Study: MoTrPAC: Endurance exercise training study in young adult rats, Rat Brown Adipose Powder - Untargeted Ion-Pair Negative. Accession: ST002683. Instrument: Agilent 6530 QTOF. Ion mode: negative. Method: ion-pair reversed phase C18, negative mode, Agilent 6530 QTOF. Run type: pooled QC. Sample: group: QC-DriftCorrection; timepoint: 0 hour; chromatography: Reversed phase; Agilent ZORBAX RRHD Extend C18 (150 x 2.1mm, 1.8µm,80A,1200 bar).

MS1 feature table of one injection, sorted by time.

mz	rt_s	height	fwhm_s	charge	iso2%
603.310	882	3.9e3	7	-	-
529.290	884	9.5e3	9	1	-
397.226	884	8.9e3	7	-	-
643.290	884	7.8e3	5	-	-
298.156	884	4.1e3	43	-	-
1075.985	884	4.0e3	5	-	-
1160.947	884	2.9e3	5	-	-
974.291	884	2.2e3	6	-	-
497.315	884	2.2e3	17	-	-
540.314	885	8.4e3	6	-	-
567.354	885	6.5e3	5	1	-
953.446	885	5.7e3	6	-	-
579.306	885	5.1e3	7	-	-
562.296	885	4.1e3	6	-	-
474.263	885	3.8e3	6	-	-
1123.404	885	3.3e3	6	-	-
271.228	885	2.6e3	5	-	-
528.474	885	2.5e3	8	-	-
822.611	885	2.4e3	42	-	-
1044.175	886	6.5e3	5	-	-
701.292	886	5.7e3	7	-	-
1129.154	886	4.8e3	5	-	-
485.280	886	3.7e3	5	-	-
522.304	888	9.4e3	6	1	-
765.243	888	7.3e3	5	-	-
656.832	888	5.6e3	10	-	-
850.221	888	5.6e3	5	-	-
741.808	888	5.3e3	10	-	-
653.245	888	4.6e3	5	-	-
253.217	888	4.6e3	5	-	-
894.946	888	3.9e3	5	-	-
489.364	888	3.9e3	10	-	-
911.764	888	3.6e3	6	-	-
826.787	888	3.4e3	9	-	-
935.198	888	3.2e3	5	-	-
677.288	888	2.9e3	4	-	-
570.331	888	2.9e3	12	-	-
996.743	888	2.4e3	9	-	-
1046.350	888	2.3e3	8	-	-
557.427	889	5.9e3	6	1	-
